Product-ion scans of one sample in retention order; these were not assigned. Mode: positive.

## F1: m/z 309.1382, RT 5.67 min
- S (25–60 %): 161.0987,175.1144,189.0936,203.1098,217.0876,217.1245,231.1042,245.1205,259.0639,263.1321,277.0748,277.1205,291.1280
- Vs (> 60 %): 309.1422

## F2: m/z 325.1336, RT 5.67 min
- S (25–60 %): 159.0829,173.0987,177.0938,191.1090,201.0941,205.0890,233.1191,261.1144,279.1279,293.1117,307.1234
- Vs (> 60 %): 219.1043,247.0987,325.1345

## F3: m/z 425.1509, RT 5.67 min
- S (25–60 %): 109.0664,259.0989,273.1163,301.1115,315.1280,319.1237,329.1053,347.1188,361.1320,365.1282,379.1428,393.1238,407.1354
- Vs (> 60 %): 425.1481

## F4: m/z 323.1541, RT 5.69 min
- S (25–60 %): 173.0986,175.0781,245.0831,277.1488
- Vs (> 60 %): 189.0937,203.1092,217.0890,217.1249,231.1036,245.1201,259.1371,277.1125,291.1380,305.1455

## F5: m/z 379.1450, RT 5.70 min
- M (5–25 %): 255.1046,269.1212,287.1326,301.1125,319.1250,347.1230,361.1755
- S (25–60 %): 213.0946,227.1103,273.1167,315.1274,333.1389,361.1328
- Vs (> 60 %): 379.1449

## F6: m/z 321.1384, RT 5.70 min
- M (5–25 %): 159.1190,289.1586
- S (25–60 %): 173.0988,182.0299,187.1144,201.0937,215.1097,229.1247,243.1039,257.1205,261.1179,275.1326,303.1292
- Vs (> 60 %): 321.1418

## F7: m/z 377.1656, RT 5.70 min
- M (5–25 %): 215.1099,253.1261,257.1208,271.1360,285.1172,299.1329,317.1463,331.1223,345.1474,359.1181
- S (25–60 %): 313.1480,331.1602,359.1566
- Vs (> 60 %): 377.1695

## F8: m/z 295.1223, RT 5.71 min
- S (25–60 %): 119.0873,147.0827,161.0985,175.0780,175.1143,203.1097,207.1039,217.0882,231.1048,235.0971,249.1147,277.1121
- Vs (> 60 %): 189.0938,295.1220

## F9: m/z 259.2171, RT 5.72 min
- M (5–25 %): 84.0457,86.0978,114.1295,155.0726,157.1033,171.1196,199.0785,199.1147
- S (25–60 %): 200.1676,210.1632
- Vs (> 60 %): 60.0568,114.0680,168.1408,259.2165

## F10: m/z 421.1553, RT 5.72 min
- M (5–25 %): 255.1052,269.1210,297.1165,315.1289,329.1443,343.1237,347.1615,357.1389,361.1371,375.1489,389.1315,389.1791
- S (25–60 %): 403.1425
- Vs (> 60 %): 421.1555

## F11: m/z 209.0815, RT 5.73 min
- M (5–25 %): 177.0932,181.0885,191.0719
- S (25–60 %): 93.0712,107.0871,121.0666,121.1030,135.0824,149.0621,163.0778,163.1141,191.1093
- Vs (> 60 %): 149.0983,209.0822

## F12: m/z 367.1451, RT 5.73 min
- S (25–60 %): 173.0990,201.0942,215.1100,243.1052,247.0982,261.1166,275.1322,285.1162,289.1115,303.1277,321.1385,331.1218,349.1345
- Vs (> 60 %): 367.1432

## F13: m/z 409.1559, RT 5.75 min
- M (5–25 %): 243.1054,257.1215,271.1016,271.1357,313.1115,349.1362,363.1495,377.1325
- S (25–60 %): 285.1170,303.1280,331.1235,345.1380,391.1430
- Vs (> 60 %): 409.1542

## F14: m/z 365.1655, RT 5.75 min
- S (25–60 %): 213.0939,227.1104,241.1262,245.1199,259.0986,287.0961,287.1325,301.1482,319.1226,319.1596,329.1428,347.1183,347.1558
- Vs (> 60 %): 365.1694

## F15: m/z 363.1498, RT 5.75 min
- M (5–25 %): 215.1095,229.1246,243.1044,257.0933,299.1329,345.1782
- S (25–60 %): 257.1213,271.1372,285.1170,303.1300,317.1432,331.1310,345.1397
- Vs (> 60 %): 363.1525

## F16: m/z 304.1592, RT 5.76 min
- W (≤ 5 %): 108.0823,119.0511,122.0982
- M (5–25 %): 82.0663,105.0350,150.0935
- Vs (> 60 %): 182.1203,304.1587

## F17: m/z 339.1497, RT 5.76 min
- S (25–60 %): 173.0987,177.0936,189.0937,201.0936,215.1100,219.1042,233.0841,233.1201,247.0984,261.1161,275.1318,293.1427
- Vs (> 60 %): 321.1415,339.1532

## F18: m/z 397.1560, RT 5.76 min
- S (25–60 %): 83.0503,215.1099,231.1042,245.1199,259.0998,273.1164,287.1318,301.1113,319.1232,333.1382,347.1183,365.1326,379.1443
- Vs (> 60 %): 397.1534

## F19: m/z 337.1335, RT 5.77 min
- M (5–25 %): 187.1145,217.0883,305.1136
- S (25–60 %): 189.0936,203.1094,213.0941,231.1044,245.1176,259.1011,273.1170,277.1133,291.1285,319.1243
- Vs (> 60 %): 337.1350

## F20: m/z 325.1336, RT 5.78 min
- S (25–60 %): 159.0830,173.0987,177.0938,191.1094,201.0938,205.0887,219.1037,233.1194,247.0990,261.1164,265.1125,279.1274,307.1232
- Vs (> 60 %): 325.1290

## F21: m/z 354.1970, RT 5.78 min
- M (5–25 %): 94.0665,155.1091,208.1217,216.1411,248.1685,294.1739,304.1227,322.1331,322.1691,336.1499
- S (25–60 %): 88.0406,95.0869
- Vs (> 60 %): 308.1900,354.1969

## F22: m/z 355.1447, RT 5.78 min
- S (25–60 %): 88.0406,109.0666,141.0931,175.0778,189.0938,203.1100,217.0878,259.1002,291.1271,309.1371,337.1346
- Vs (> 60 %): 231.1050,277.1099,309.1930

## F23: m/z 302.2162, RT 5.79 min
- W (≤ 5 %): 214.1620,287.0546
- M (5–25 %): 229.1859
- Vs (> 60 %): 302.2157

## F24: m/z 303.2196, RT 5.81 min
- W (≤ 5 %): 182.1207,201.0938,215.1093,215.1657,229.1255,229.1854,243.1067,243.1420,257.1203,257.1570,285.1226,288.0570
- M (5–25 %): 230.1893
- Vs (> 60 %): 303.2191

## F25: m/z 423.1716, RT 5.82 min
- M (5–25 %): 109.0664,239.1106,299.1315
- S (25–60 %): 257.1209,271.1009,285.1164,317.1443,327.1272,345.1409,359.1577,373.1366,391.1554,405.1647
- Vs (> 60 %): 423.1740

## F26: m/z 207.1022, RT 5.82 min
- M (5–25 %): 85.0297,105.0714,109.0665,119.0874,123.0821,123.1186,133.1030,147.0827,147.1189,161.0985,179.0726,189.0931,189.1301
- Vs (> 60 %): 207.1023

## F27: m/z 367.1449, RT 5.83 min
- S (25–60 %): 173.0987,201.0940,203.1096,215.1102,243.1053,247.0992,261.1147,271.1005,289.1124,303.1278,321.1385,335.1243,349.1326
- Vs (> 60 %): 367.1455

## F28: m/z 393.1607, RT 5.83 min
- M (5–25 %): 227.1104,269.1213,283.1369,297.0898,301.1483,311.1320,315.1310,333.1407,375.1559
- S (25–60 %): 329.1432,347.1544,357.1050,375.1211
- Vs (> 60 %): 393.1634

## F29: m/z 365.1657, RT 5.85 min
- S (25–60 %): 227.1099,231.1043,241.1262,259.0989,259.1367,287.1328,301.1481,319.1223,319.1592,329.1434,333.1085,347.1183,347.1562
- Vs (> 60 %): 365.1687

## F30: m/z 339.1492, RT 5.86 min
- S (25–60 %): 173.0988,177.0934,201.0937,215.1095,219.1041,233.0841,233.1203,243.1054,279.1303,293.1441
- Vs (> 60 %): 261.1156,275.1322,321.1392,339.1530

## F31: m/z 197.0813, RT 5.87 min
- M (5–25 %): 93.0713,95.0505,109.0665,113.0614,119.0875,137.0618,137.0981,151.1140,197.0822
- S (25–60 %): 107.0872,133.1032,135.1189,161.0985
- Vs (> 60 %): 179.1093

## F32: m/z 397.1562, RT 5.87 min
- S (25–60 %): 114.0931,189.0938,215.1092,231.1047,245.1206,259.1005,273.1165,301.1114,319.1223,333.1384,351.1506,365.1325,379.1434
- Vs (> 60 %): 397.1507

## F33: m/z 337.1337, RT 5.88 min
- M (5–25 %): 187.1149,213.0946
- S (25–60 %): 189.0937,203.1098,217.0885,231.1050,245.1202,259.1012,273.1167,277.1125,291.1277,319.1230,319.1598
- Vs (> 60 %): 337.1370

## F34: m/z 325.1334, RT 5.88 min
- S (25–60 %): 159.0829,173.0986,201.0943,205.0886,233.1194,261.1166,265.1123,279.1280,293.1085,307.1229,307.1596
- Vs (> 60 %): 219.1041,247.0990,325.1318

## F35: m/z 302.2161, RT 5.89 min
- W (≤ 5 %): 214.1622,235.1003,253.1108,286.0501
- M (5–25 %): 229.1859
- S (25–60 %): 287.0549
- Vs (> 60 %): 302.2157

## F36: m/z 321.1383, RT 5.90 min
- S (25–60 %): 157.1037,159.0828,173.0988,187.1143,201.0940,215.1099,229.1251,243.1042,257.1213,261.1175,275.1322,303.1286,303.1647
- Vs (> 60 %): 321.1410

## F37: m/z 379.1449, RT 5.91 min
- S (25–60 %): 213.0950,227.1104,241.1256,259.0990,273.1164,301.1116,315.1273,315.1643,319.1248,333.1386,347.1234,361.1308,361.1754
- Vs (> 60 %): 379.1449

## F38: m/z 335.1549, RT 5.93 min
- M (5–25 %): 157.1034,187.1144,243.1409,275.1335,289.1116,299.1317
- S (25–60 %): 201.0936,215.1098,229.1252,257.1214,271.1366,289.1478,317.1437
- Vs (> 60 %): 335.1538

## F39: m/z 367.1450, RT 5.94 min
- S (25–60 %): 173.0985,201.0937,215.1099,229.0894,243.1051,257.1209,261.1147,289.1123,303.1278,321.1389,331.1223,335.1185,349.1338
- Vs (> 60 %): 367.1429

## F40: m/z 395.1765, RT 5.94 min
- S (25–60 %): 229.1252,243.1051,257.1206,271.1004,289.1116,303.1272,317.1118,317.1445,331.1592,335.1166,349.1318,377.1218,377.1700
- Vs (> 60 %): 395.1779

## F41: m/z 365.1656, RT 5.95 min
- S (25–60 %): 227.1102,231.1053,241.1258,259.0999,259.1365,273.1167,287.1321,301.1474,319.1594,329.1432,333.1468,347.1169
- Vs (> 60 %): 347.1548,365.1680

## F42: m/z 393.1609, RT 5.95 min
- M (5–25 %): 241.1256,301.1120,357.1378,361.1382
- S (25–60 %): 227.1097,269.1216,287.1324,301.1485,315.1283,329.1441,333.1394,347.1553,375.1506
- Vs (> 60 %): 393.1612

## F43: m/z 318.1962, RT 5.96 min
- W (≤ 5 %): 79.0555,87.0455,96.0822,229.1986,232.1581,258.1197,272.1364,289.2205,300.1303
- M (5–25 %): 59.0503,200.1312,300.1853
- S (25–60 %): 101.0612
- Vs (> 60 %): 114.0931

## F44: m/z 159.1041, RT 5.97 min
- M (5–25 %): 72.9383,88.9697,90.9490,99.0819,107.9521,109.0665,125.9629,131.0876,135.9474
- S (25–60 %): 55.9356,128.9527,146.9635,153.9582
- Vs (> 60 %): 81.0711

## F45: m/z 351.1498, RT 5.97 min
- M (5–25 %): 203.1095,213.0944,217.1254,315.1274
- S (25–60 %): 227.1101,231.1046,245.1207,259.1363,273.1167,287.1324,291.1294,305.1432,333.1385
- Vs (> 60 %): 351.1506

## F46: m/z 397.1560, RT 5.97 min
- S (25–60 %): 215.1091,217.0887,231.1047,259.1005,273.1164,291.1275,301.1117,319.1235,333.1394,347.1172,361.1309,365.1280,379.1429
- Vs (> 60 %): 397.1542

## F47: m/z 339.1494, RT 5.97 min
- S (25–60 %): 109.0665,159.0827,173.0984,187.1145,201.0939,215.1097,219.1041,233.1195,243.1055,261.1165,275.1322,303.1273,321.1393
- Vs (> 60 %): 339.1496

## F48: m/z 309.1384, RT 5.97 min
- W (≤ 5 %): 175.0784,217.1248
- M (5–25 %): 57.0347,117.0928,161.0988,189.0937,203.1095,231.1045,245.1206,249.1132,263.1317,291.1290,309.1402
- Vs (> 60 %): 59.0503

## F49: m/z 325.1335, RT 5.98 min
- S (25–60 %): 173.0987,177.0937,205.0886,233.1193,261.1149,265.1078,307.1233
- Vs (> 60 %): 159.0827,191.1095,201.0941,219.1042,247.0993,279.1248,325.1314

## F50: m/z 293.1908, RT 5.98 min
- W (≤ 5 %): 159.0828,233.0827
- M (5–25 %): 173.0989,180.1047,187.1145,215.1095,229.1254,233.1186,247.1363,275.1326,293.1895
- S (25–60 %): 86.0977,146.1198
- Vs (> 60 %): 120.0826

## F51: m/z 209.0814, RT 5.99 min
- M (5–25 %): 93.0713,107.0871,109.0665,121.0667,121.1030,131.0874,145.1035,163.0776,163.1143
- S (25–60 %): 135.0825,149.0621,149.0983,191.1093
- Vs (> 60 %): 209.0822

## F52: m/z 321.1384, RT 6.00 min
- M (5–25 %): 233.1194,261.1179,289.1183,303.1641
- S (25–60 %): 173.0986,187.1146,201.0939,215.1097,229.1255,243.1041,257.1209,275.1321,303.1280
- Vs (> 60 %): 321.1408

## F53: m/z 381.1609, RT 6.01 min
- S (25–60 %): 201.0945,229.1254,243.1049,257.1209,271.1370,275.1310,285.1164,303.1273,317.1431,335.1552,345.1375,349.1421,363.1504
- Vs (> 60 %): 381.1608

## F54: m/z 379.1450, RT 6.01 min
- M (5–25 %): 245.1204,319.1250,343.1597
- S (25–60 %): 213.0944,227.1101,273.1167,287.1333,301.1121,315.1277,315.1644,333.1387,361.1305,361.1769
- Vs (> 60 %): 379.1443

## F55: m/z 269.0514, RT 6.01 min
- W (≤ 5 %): 109.0664,123.0823,143.0751,149.0620,163.0776,177.0937,191.0731,191.1095,209.0841,237.0777,251.1305
- M (5–25 %): 269.0514
- S (25–60 %): 223.9925
- Vs (> 60 %): 58.0663

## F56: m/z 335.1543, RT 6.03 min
- S (25–60 %): 173.0990,187.1144,201.0940,215.1098,229.0894,229.1251,243.1410,257.1229,271.1373,275.1334,289.1119,289.1482,317.1447
- Vs (> 60 %): 335.1570

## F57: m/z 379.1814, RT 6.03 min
- S (25–60 %): 227.1102,241.1263,255.1056,273.1165,287.1330,301.1120,315.1642,319.1244,347.1219,361.1714
- Vs (> 60 %): 315.1274,333.1384,361.1336,379.1843

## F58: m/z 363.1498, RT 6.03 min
- M (5–25 %): 211.1152,215.1099,229.1248,345.1768
- S (25–60 %): 257.1217,271.1377,285.1172,299.1327,303.1295,317.1436,331.1302,345.1393,345.2222
- Vs (> 60 %): 363.1507

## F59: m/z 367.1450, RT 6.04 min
- S (25–60 %): 201.0934,215.1096,229.0888,229.1249,243.1047,261.1157,275.1316,289.1115,321.1389,335.1211,349.1331,349.1710
- Vs (> 60 %): 303.1271,367.1436

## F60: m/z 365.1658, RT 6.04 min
- S (25–60 %): 213.0945,241.1257,259.0997,259.1371,273.1172,287.1334,301.1132,301.1485,305.1086,319.1605,329.1438,347.1562,347.2375
- Vs (> 60 %): 365.1673

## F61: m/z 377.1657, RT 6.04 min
- M (5–25 %): 229.1252,243.1049,253.1259,257.1210,285.1528
- S (25–60 %): 271.1012,271.1368,285.1164,299.1328,313.1472,317.1441,331.1589,359.1551
- Vs (> 60 %): 377.1672

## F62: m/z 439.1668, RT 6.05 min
- S (25–60 %): 213.0945,241.1255,269.1211,273.1176,301.1117,315.1279,329.1082,343.1224,361.1325,375.1490,379.1508,407.1384,421.1544
- Vs (> 60 %): 439.1626

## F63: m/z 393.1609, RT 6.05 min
- M (5–25 %): 227.1101,241.1259,269.1218,283.1376,297.1165,361.1375
- S (25–60 %): 287.1327,301.1482,315.1279,329.1435,333.1405,347.1548,375.1490
- Vs (> 60 %): 393.1612

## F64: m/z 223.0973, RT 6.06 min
- M (5–25 %): 107.0871,109.0665,121.0666,123.0824,135.0825,145.1033,149.0983,163.0777,163.1141,165.0935,177.0936,181.0885,205.1252
- Vs (> 60 %): 223.0976

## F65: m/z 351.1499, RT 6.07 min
- S (25–60 %): 189.0937,199.1148,217.1251,227.1096,231.1041,245.1209,259.1374,273.1165,287.1326,291.1280,305.1432,319.1267,333.1386
- Vs (> 60 %): 351.1514

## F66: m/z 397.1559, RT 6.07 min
- S (25–60 %): 81.0711,213.0936,231.1055,259.0997,273.1161,291.1275,301.1119,333.1390,351.1491,379.1422
- Vs (> 60 %): 109.0664,141.0931,319.1230,397.1526

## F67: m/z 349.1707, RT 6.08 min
- S (25–60 %): 201.0941,215.1102,229.1252,243.1045,243.1410,257.1199,275.1329,285.1530,289.1133,303.1274,303.1642,331.1237,331.1599
- Vs (> 60 %): 349.1716

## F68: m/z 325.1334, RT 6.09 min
- S (25–60 %): 133.1029,159.0831,187.0783
- Vs (> 60 %): 161.0988,173.0986,177.0936,191.1095,201.0938,205.0886,219.1042,247.0993,265.1079,279.1256,307.1209

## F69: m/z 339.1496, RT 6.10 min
- S (25–60 %): 177.0934,187.1145,201.0941,215.1099,219.1042,233.1199,243.1055,247.0988,247.1357,275.1317,293.1436,321.1384
- Vs (> 60 %): 261.1160,339.1486

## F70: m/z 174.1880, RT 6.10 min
- W (≤ 5 %): 58.0663
- M (5–25 %): 57.0710,62.0612,71.0867,156.1770
- Vs (> 60 %): 174.1878

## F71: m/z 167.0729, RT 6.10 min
- W (≤ 5 %): 79.0554,83.0503,95.0505,105.0715,121.0666,131.0874,139.0774,167.0726
- M (5–25 %): 57.0347,93.0712,107.0871,121.1030,149.0983
- Vs (> 60 %): 107.0507

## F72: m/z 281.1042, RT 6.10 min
- W (≤ 5 %): 147.0826,175.0781,203.1093,217.1252,221.0827,221.1182
- M (5–25 %): 60.0819,143.0753,161.0984,175.1142,235.1354,263.1323
- Vs (> 60 %): 221.9946,281.1037

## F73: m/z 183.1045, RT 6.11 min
- W (≤ 5 %): 55.0190,95.0505,119.0874,123.0459,155.9770
- M (5–25 %): 81.0711,95.0869,105.0714,137.0982,151.0775,165.0934,183.1039
- S (25–60 %): 123.0822
- Vs (> 60 %): 109.0664

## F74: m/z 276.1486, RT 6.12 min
- W (≤ 5 %): 125.0981,139.0776,153.0932,240.1983
- M (5–25 %): 69.0710,107.0507,116.0723,153.0569,171.1040,172.1358,208.1131,227.0947,241.1105
- Vs (> 60 %): 167.0727

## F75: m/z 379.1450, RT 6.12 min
- M (5–25 %): 231.1044,245.1194,301.1477
- S (25–60 %): 227.1100,255.1051,273.1168,301.1122,315.1275,315.1638,319.1229,333.1381,361.1331,361.1722
- Vs (> 60 %): 379.1434

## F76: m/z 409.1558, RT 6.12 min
- M (5–25 %): 215.1095,243.1056,257.1199,271.1012,299.1323,317.1441,377.1265
- S (25–60 %): 285.1163,303.1284,331.1231,345.1387,363.1495,391.1395
- Vs (> 60 %): 409.1545

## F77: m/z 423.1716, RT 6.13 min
- M (5–25 %): 313.1482
- S (25–60 %): 257.1212,285.1164,299.1321,317.1431,327.1273,331.1229,345.1393,359.1542,363.1507,377.1664,391.1587,405.1618
- Vs (> 60 %): 423.1772

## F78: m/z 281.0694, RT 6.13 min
- W (≤ 5 %): 161.0984,175.0777,175.1140,189.0939,203.1099,217.1255,221.0826,221.1175,235.1356,263.1325
- M (5–25 %): 60.0819,143.0752,281.0693
- Vs (> 60 %): 221.9946

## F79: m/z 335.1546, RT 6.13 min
- M (5–25 %): 173.0987
- S (25–60 %): 187.1146,201.0938,215.1095,229.1254,243.1051,243.1412,257.1215,271.1370,275.1332,289.1119,289.1480,317.1436
- Vs (> 60 %): 335.1555

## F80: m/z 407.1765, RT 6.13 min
- M (5–25 %): 241.1261,255.1059,269.1217,273.1165,283.1371,301.1124,301.1484,329.1075,347.1573
- S (25–60 %): 329.1440,343.1590,361.1723,389.1699
- Vs (> 60 %): 407.1786

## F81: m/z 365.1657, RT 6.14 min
- S (25–60 %): 173.0988,199.1148,227.1093,241.1257,245.1208,259.0988,259.1369,273.1172,273.1504,287.1332,301.1482,319.1598,347.1555
- Vs (> 60 %): 365.1667

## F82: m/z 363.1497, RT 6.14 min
- M (5–25 %): 173.0989,211.1148
- S (25–60 %): 215.1104,229.1252,257.1206,271.1371,285.1169,299.1324,303.1297,317.1431,331.1288,345.1389,345.1756
- Vs (> 60 %): 363.1500

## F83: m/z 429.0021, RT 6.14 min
- M (5–25 %): 55.0554,83.0504,85.0298,86.0977,129.0389,139.0234,161.0283,242.9427,263.0514,362.9867
- S (25–60 %): 127.0410,217.0563,344.9764
- Vs (> 60 %): 199.0454

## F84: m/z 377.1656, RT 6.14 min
- M (5–25 %): 141.0931,285.1169
- S (25–60 %): 109.0666,211.1155,225.1302,239.1101,257.1202,271.1370,285.1530,299.1333,313.1477,331.1593,359.1562
- Vs (> 60 %): 377.1664

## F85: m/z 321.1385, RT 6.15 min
- S (25–60 %): 173.0988,187.1145,201.0936,215.1099,229.1002,229.1261,243.1039,257.1214,261.1149,275.1333,289.1200,303.1288,303.1642
- Vs (> 60 %): 321.1400

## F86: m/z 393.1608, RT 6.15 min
- M (5–25 %): 227.1107,273.1172,301.1477,333.1400,357.1383,361.1386
- S (25–60 %): 241.1264,269.1212,287.1324,315.1280,329.1434,347.1543,375.1492
- Vs (> 60 %): 393.1608

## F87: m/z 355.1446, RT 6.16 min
- Vs (> 60 %): 95.0869,119.0873,173.0986,175.1144,189.0938,203.1107,217.0892,231.1047,259.1001,277.1089,291.1277,295.1772,305.1057,337.1321

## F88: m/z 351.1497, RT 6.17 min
- M (5–25 %): 199.1152
- S (25–60 %): 203.1098,217.1251,227.1101,231.1045,245.1208,259.1366,273.1165,279.9500,287.1322,291.1287,305.1426,333.1381
- Vs (> 60 %): 351.1495

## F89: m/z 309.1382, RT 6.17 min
- S (25–60 %): 133.1030,161.0986,175.1143,189.0936,217.0888,217.1251,231.1046,245.1206,249.1132,263.1321,277.0853,291.1301
- Vs (> 60 %): 203.1097,309.1393

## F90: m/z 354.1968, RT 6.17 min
- M (5–25 %): 80.0507,140.0728,155.1089,161.0983,166.0887,175.1145,202.1257,203.1099,234.1524,262.1476
- S (25–60 %): 88.0406,95.0869
- Vs (> 60 %): 294.1740,354.1968

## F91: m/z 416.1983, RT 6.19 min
- M (5–25 %): 81.0710,109.0664,111.0457,127.0773,149.0621,167.0727,213.0787,227.0944,381.1626,399.1736
- S (25–60 %): 137.0618,195.0682
- Vs (> 60 %): 155.0726,245.1056

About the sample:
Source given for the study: environmental samples
Material: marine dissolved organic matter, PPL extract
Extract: PPL solid-phase extraction
Method: laboratory 16
Title: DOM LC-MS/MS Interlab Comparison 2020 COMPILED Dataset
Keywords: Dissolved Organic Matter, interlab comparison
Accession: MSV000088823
